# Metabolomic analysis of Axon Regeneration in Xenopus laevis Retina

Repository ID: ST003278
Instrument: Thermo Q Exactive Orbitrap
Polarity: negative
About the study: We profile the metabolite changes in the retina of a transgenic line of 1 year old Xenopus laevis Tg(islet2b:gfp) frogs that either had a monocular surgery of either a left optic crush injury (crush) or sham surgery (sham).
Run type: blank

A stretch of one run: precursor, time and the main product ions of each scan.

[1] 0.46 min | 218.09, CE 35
strong (>30%): 172.09
medium (5-30%): 156.06 173.09

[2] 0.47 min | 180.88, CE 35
strong (>30%): 57.97 116.93 180.88
medium (5-30%): 59.97 114.94 180.81
weak (<5%): 58.98 80.92 83.02 87.70 91.88 92.92 112.98 117.94 136.86 136.91 137.91

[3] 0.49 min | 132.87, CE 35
strong (>30%): 132.87
weak (<5%): 57.04 87.70 87.70 91.88 93.96 94.01 101.88 103.96

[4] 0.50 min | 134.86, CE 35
strong (>30%): 134.86

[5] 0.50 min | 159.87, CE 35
strong (>30%): 57.97 159.87
medium (5-30%): 59.97 131.98
weak (<5%): 61.99 68.99 102.99 103.99 104.98 112.98 123.90 125.90 130.98 132.98 141.87 159.84

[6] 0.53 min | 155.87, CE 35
strong (>30%): 57.97 155.87
weak (<5%): 58.98 156.06

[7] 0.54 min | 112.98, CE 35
strong (>30%): 68.99
medium (5-30%): 112.98

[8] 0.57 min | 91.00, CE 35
strong (>30%): 50.15 50.81 52.96 59.98 61.01 61.60 64.52 67.86 74.50 81.30 84.72 87.69 87.69

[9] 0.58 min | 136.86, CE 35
strong (>30%): 136.86
weak (<5%): 93.03 109.07

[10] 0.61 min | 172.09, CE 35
strong (>30%): 156.06 172.09
medium (5-30%): 157.06
weak (<5%): 54.98 87.70 91.88 107.09 130.12 131.06 136.86 137.77 159.07

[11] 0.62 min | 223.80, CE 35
strong (>30%): 123.90 125.90 223.80
weak (<5%): 68.63 70.26 71.82 79.03 86.93 87.70 87.70 95.82 110.31 117.91 121.91 121.97 126.90 134.86 158.67 186.12 196.10 196.34 205.02

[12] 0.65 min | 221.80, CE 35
strong (>30%): 123.90 221.80

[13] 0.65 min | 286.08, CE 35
strong (>30%): 68.99 112.98
weak (<5%): 81.07 87.70 91.88

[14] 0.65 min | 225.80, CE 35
strong (>30%): 125.90 225.80
medium (5-30%): 123.90 127.90
weak (<5%): 87.69

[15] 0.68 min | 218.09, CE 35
strong (>30%): 172.09
medium (5-30%): 156.06 173.09
weak (<5%): 160.84

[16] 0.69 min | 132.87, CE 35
strong (>30%): 132.87

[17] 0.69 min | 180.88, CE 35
strong (>30%): 57.97 116.93 180.88
medium (5-30%): 59.97 87.69 114.94 136.91 180.81
weak (<5%): 72.27 79.35 80.92 83.02 92.92 108.58 112.98 123.90 136.86 137.91 151.65 154.54 158.92 180.48

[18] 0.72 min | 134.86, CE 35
strong (>30%): 134.86

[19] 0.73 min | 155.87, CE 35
strong (>30%): 57.97 155.87
weak (<5%): 58.98 156.06

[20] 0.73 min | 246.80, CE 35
strong (>30%): 146.91 148.91 246.80
medium (5-30%): 57.97
weak (<5%): 56.81 60.72 62.01 62.98 81.04 84.31 87.69 87.69 91.88 93.31 94.75 125.96 155.87 157.87 158.92 195.81 196.24 228.41

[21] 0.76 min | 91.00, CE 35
strong (>30%): 50.12 54.93 54.95 54.97 56.69 57.09 62.09 62.11 65.72 73.75 76.93 87.69 87.69

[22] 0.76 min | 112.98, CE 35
strong (>30%): 68.99
medium (5-30%): 112.98
weak (<5%): 70.00

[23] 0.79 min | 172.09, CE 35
strong (>30%): 156.06 172.09
weak (<5%): 131.06 157.06 170.07

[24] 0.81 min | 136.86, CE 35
strong (>30%): 136.86
weak (<5%): 58.23 62.12 87.69 87.69 91.88 93.77 94.92 99.12 101.66 112.66

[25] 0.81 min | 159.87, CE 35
strong (>30%): 57.97 159.87
medium (5-30%): 59.97 68.99 112.98 130.98 131.98
weak (<5%): 58.97 61.99 70.00 81.03 87.69 87.69 87.69 91.87 96.19 102.99 103.99 104.98 110.16 125.90 132.98

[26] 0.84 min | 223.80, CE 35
strong (>30%): 123.90 125.90 223.80

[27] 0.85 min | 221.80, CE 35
strong (>30%): 123.90
medium (5-30%): 221.80
weak (<5%): 132.87 186.10

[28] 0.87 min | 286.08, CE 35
strong (>30%): 68.99 112.98

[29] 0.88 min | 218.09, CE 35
strong (>30%): 156.06 172.09
medium (5-30%): 173.09
weak (<5%): 87.69 131.06 157.06 160.84 173.08

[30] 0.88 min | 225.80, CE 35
strong (>30%): 123.90 125.90 225.80
medium (5-30%): 127.90
weak (<5%): 87.69 91.88 134.86

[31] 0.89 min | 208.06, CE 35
strong (>30%): 172.09
medium (5-30%): 118.99 156.06 159.86 173.09
weak (<5%): 54.95 54.96 61.92 76.20 81.05 87.69 102.38 112.47 122.81 157.86 158.48 158.72 162.84 162.98 163.85 196.08 200.05

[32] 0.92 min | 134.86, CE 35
strong (>30%): 134.86

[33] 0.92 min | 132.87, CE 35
strong (>30%): 132.87

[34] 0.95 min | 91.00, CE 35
strong (>30%): 50.31 53.03 61.92 62.01 70.59 81.04 87.69 87.69

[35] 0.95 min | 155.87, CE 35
strong (>30%): 57.97 155.87
weak (<5%): 91.88 156.06

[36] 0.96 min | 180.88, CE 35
strong (>30%): 57.97 116.93 180.88
medium (5-30%): 59.97 114.94 180.81
weak (<5%): 58.97 67.72 80.92 83.02 87.69 87.69 91.88 92.92 110.12 124.76 131.38 136.86 136.91 159.17 166.84 176.85

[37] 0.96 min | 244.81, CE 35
strong (>30%): 146.91
medium (5-30%): 57.97 180.99 244.81
weak (<5%): 91.87 91.88 123.90 155.87

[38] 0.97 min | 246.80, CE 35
strong (>30%): 146.91 148.91 246.80
medium (5-30%): 57.97 157.87
weak (<5%): 69.73 70.62 71.43 76.92 79.23 87.69 87.69 87.69 93.84 110.34 117.11 147.91 155.56 155.87 158.63 200.12 236.90

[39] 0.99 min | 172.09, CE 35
strong (>30%): 156.06 172.09
medium (5-30%): 157.06
weak (<5%): 128.88 131.06 170.07

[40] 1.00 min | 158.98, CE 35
strong (>30%): 57.97 68.99 102.99 112.98 130.98
medium (5-30%): 58.97 59.97 103.99 131.98 158.85
weak (<5%): 58.97 58.98 61.99 86.99 87.69 87.69 87.69 94.04 114.99 123.90 158.87 158.98

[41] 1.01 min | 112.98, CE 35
strong (>30%): 68.99
medium (5-30%): 112.98
weak (<5%): 70.00

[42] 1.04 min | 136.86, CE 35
strong (>30%): 136.86
weak (<5%): 91.88

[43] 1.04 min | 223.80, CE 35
strong (>30%): 123.90 125.90 223.80
weak (<5%): 134.86

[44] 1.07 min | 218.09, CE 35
strong (>30%): 172.09
medium (5-30%): 156.06 173.09
weak (<5%): 157.06 160.84

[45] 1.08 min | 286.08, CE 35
strong (>30%): 68.99 112.98

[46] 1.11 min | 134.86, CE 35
strong (>30%): 134.86

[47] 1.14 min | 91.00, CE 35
strong (>30%): 51.61 70.62 87.69 88.46
medium (5-30%): 51.37 51.56 52.07 52.91 54.16 54.85 54.97 54.98 74.96 88.92

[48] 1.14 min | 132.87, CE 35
strong (>30%): 132.87

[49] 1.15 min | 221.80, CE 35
strong (>30%): 123.90 221.80
weak (<5%): 62.05 62.49 70.16 70.57 70.60 81.31 85.00 86.85 86.93 87.69 87.74 91.87 91.88 103.87 157.71 158.46 158.82 158.82 186.10 197.31

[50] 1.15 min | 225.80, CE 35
strong (>30%): 125.90 127.90 225.80
medium (5-30%): 56.30 65.90 78.13 80.55 86.27 87.69 87.69 91.87 91.88 92.13 96.17 104.41 123.90 131.23 186.54 194.69 196.06 207.91 210.08

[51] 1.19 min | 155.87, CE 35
strong (>30%): 57.97 155.87
medium (5-30%): 87.70
weak (<5%): 60.51 62.47 62.53 69.10 70.43 81.08 87.69 87.70 91.88 94.13 96.88 101.04 108.70 110.39 113.67 117.82 131.31 138.98 156.06

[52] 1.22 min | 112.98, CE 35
strong (>30%): 68.99
medium (5-30%): 112.98

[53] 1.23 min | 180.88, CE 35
strong (>30%): 57.97 116.93 180.88
medium (5-30%): 114.94
weak (<5%): 54.97 59.97 60.36 61.04 79.45 87.69 87.69 87.69 88.26 91.88 92.92 93.98 110.32 114.04 136.86 158.71 169.14 180.81

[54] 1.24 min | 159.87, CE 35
strong (>30%): 57.97 159.87
medium (5-30%): 59.97 61.99 68.99 91.88 112.98 125.90 130.98 131.98
weak (<5%): 66.90 70.93 74.94 81.14 87.21 104.98 110.13 113.99 131.79 132.98 147.53 150.09

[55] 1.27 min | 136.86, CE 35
strong (>30%): 136.86
weak (<5%): 91.88 93.03 95.92

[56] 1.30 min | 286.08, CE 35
strong (>30%): 68.99 112.98
weak (<5%): 172.09

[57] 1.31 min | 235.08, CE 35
strong (>30%): 61.99
weak (<5%): 54.87 87.69 87.69 87.70 91.88 101.77 103.92 105.51 106.64 110.26 110.37 121.63 123.75 134.86 141.90 175.67 179.85 195.70 196.21 197.30 216.30

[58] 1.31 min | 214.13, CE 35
strong (>30%): 214.13
medium (5-30%): 122.89 156.06 186.90
weak (<5%): 54.97 55.44 61.99 85.41 87.69 91.88 93.72 93.96 97.96 110.34 124.57 128.21 131.32 157.06 158.64 158.84 159.20 172.09

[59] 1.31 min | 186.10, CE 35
strong (>30%): 112.98 156.06 186.10
medium (5-30%): 61.99 68.99 87.69 91.88 139.87
weak (<5%): 51.99 52.69 65.89 67.45 71.35 74.49 93.98 110.19 118.26 155.95 158.89 159.18 169.24

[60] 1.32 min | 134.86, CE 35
strong (>30%): 134.86
